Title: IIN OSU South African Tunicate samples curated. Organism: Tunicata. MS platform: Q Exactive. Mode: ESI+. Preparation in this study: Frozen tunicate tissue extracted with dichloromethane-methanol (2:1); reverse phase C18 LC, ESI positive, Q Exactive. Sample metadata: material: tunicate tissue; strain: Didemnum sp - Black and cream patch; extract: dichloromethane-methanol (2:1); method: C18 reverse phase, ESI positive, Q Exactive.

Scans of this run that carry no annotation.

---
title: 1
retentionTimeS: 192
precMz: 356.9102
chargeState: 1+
mzs: [90.9766, 220.9345, 288.9217]
intensities: [10000, 7334, 2998]

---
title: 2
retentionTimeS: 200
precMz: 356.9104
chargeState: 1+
mzs: [90.9767, 158.9637, 220.9347, 288.9224]
intensities: [10000, 441, 7471, 3386]

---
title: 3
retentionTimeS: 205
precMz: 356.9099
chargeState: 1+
mzs: [90.9767, 158.9641, 220.9346, 288.9222]
intensities: [10000, 452, 7979, 3562]

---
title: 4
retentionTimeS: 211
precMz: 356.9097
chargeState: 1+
mzs: [90.9767, 158.9638, 220.9346, 288.9214]
intensities: [10000, 464, 8003, 3342]

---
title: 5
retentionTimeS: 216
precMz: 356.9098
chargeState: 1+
mzs: [90.9766, 158.9640, 220.9345, 288.9215]
intensities: [10000, 517, 8330, 3499]

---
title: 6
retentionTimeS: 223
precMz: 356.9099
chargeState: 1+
mzs: [90.9767, 158.9637, 220.9345, 288.9218]
intensities: [10000, 496, 7231, 3318]

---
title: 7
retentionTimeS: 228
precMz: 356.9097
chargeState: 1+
mzs: [90.9766, 220.9345, 288.9218]
intensities: [10000, 8740, 3621]

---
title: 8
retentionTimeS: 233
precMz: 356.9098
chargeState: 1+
mzs: [90.9767, 158.9638, 220.9346, 288.9219]
intensities: [10000, 593, 7476, 3435]

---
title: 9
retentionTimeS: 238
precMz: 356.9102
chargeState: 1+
mzs: [90.9767, 158.9642, 220.9348, 288.9220]
intensities: [10000, 510, 7573, 3386]

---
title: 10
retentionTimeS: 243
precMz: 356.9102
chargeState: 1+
mzs: [90.9767, 158.9642, 220.9346, 288.9221]
intensities: [10000, 486, 7085, 3147]

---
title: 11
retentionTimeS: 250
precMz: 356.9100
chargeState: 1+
mzs: [90.9767, 158.9645, 220.9346, 288.9222]
intensities: [10000, 461, 8398, 3533]

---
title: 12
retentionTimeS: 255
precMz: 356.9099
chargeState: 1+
mzs: [90.9767, 220.9346, 288.9220]
intensities: [10000, 7134, 3560]

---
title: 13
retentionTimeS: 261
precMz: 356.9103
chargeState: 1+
mzs: [90.9767, 158.9644, 220.9347, 288.9220]
intensities: [10000, 414, 7275, 2627]

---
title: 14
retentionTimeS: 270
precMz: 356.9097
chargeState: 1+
mzs: [90.9767, 220.9346, 288.9221]
intensities: [10000, 7710, 3501]

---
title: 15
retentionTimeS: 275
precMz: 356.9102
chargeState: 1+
mzs: [90.9767, 158.9642, 220.9347, 288.9218]
intensities: [10000, 608, 7378, 3604]

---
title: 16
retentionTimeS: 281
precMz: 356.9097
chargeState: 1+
mzs: [90.9766, 158.9639, 220.9346, 288.9218]
intensities: [10000, 422, 6904, 3123]

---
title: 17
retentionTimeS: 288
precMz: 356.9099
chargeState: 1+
mzs: [90.9767, 158.9638, 220.9346, 288.9215]
intensities: [10000, 524, 7583, 3103]

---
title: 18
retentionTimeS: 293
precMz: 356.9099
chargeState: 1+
mzs: [90.9766, 158.9642, 220.9346, 288.9220]
intensities: [10000, 696, 7612, 3591]

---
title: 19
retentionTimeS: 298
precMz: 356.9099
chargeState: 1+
mzs: [90.9767, 220.9346, 288.9219]
intensities: [10000, 7598, 3765]

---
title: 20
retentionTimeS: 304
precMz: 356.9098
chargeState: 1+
mzs: [90.9767, 158.9641, 220.9346, 288.9217]
intensities: [10000, 514, 8037, 3508]

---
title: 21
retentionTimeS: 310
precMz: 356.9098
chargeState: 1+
mzs: [90.9766, 158.9640, 220.9346, 288.9217]
intensities: [10000, 493, 7202, 3066]

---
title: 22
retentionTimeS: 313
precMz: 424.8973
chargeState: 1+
mzs: [90.9767, 220.9345, 288.9214]
intensities: [10000, 7441, 4177]

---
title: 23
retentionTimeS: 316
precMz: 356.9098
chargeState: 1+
mzs: [90.9767, 220.9345, 288.9218]
intensities: [10000, 7153, 3259]

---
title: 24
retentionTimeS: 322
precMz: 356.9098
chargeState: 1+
mzs: [90.9766, 158.9637, 220.9345, 288.9216]
intensities: [10000, 435, 7520, 3022]

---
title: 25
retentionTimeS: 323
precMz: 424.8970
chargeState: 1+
mzs: [90.9767, 220.9345, 288.9218]
intensities: [10000, 7891, 4338]

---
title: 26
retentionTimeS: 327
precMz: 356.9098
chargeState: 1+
mzs: [90.9766, 158.9638, 220.9346, 288.9220]
intensities: [10000, 483, 7969, 3508]

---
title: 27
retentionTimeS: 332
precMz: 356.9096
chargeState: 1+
mzs: [90.9767, 158.9640, 220.9346, 288.9221]
intensities: [10000, 482, 7681, 2859]

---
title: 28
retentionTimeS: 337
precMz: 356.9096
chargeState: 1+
mzs: [90.9766, 158.9640, 220.9346, 288.9220]
intensities: [10000, 426, 8569, 3015]

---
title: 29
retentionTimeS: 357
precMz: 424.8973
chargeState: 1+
mzs: [90.9767, 158.9638, 220.9346, 288.9219]
intensities: [10000, 432, 7012, 4595]

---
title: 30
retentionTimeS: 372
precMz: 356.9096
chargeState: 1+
mzs: [90.9767, 158.9641, 220.9346, 288.9220]
intensities: [10000, 609, 7949, 3196]

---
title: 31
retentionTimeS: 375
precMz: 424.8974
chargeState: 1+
mzs: [90.9766, 220.9344, 288.9216]
intensities: [10000, 8042, 4363]

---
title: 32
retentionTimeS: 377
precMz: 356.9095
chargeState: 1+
mzs: [90.9766, 158.9638, 220.9344, 288.9218]
intensities: [10000, 537, 8345, 3389]

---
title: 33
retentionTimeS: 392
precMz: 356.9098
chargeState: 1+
mzs: [90.9766, 158.9640, 220.9345, 288.9218]
intensities: [10000, 652, 7734, 3323]

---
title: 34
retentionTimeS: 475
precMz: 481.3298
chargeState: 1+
mzs: [77.0006, 96.9250, 149.0578, 150.0650, 151.0725, 353.2424, 354.2547, 481.3285]
intensities: [371, 367, 548, 1285, 1002, 1036, 461, 10000]

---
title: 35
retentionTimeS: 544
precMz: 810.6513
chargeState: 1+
mzs: [249.0678, 305.1299, 361.1927, 417.2543, 473.3186]
intensities: [1252, 3525, 10000, 5239, 4268]

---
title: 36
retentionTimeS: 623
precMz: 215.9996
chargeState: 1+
mzs: [87.9771, 173.9887]
intensities: [10000, 5518]

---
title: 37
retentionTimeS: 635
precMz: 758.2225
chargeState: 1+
mzs: [91.0575, 149.0451, 167.0555, 221.0847, 225.0436, 239.0944, 281.0511, 285.0096, 299.0618, 342.9964, 344.9775, 355.0694, 359.0288, 415.0367, 429.0888, 503.1070]
intensities: [2910, 1155, 2986, 574, 1669, 2893, 1052, 885, 10000, 462, 1342, 1182, 4001, 1295, 1483, 647]

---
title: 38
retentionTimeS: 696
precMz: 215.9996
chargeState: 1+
mzs: [87.9771, 173.9887]
intensities: [10000, 6479]

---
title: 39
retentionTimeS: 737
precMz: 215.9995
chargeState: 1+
mzs: [87.9770, 173.9885]
intensities: [10000, 6328]

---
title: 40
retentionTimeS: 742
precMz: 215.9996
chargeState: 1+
mzs: [87.9770, 173.9885]
intensities: [10000, 6582]
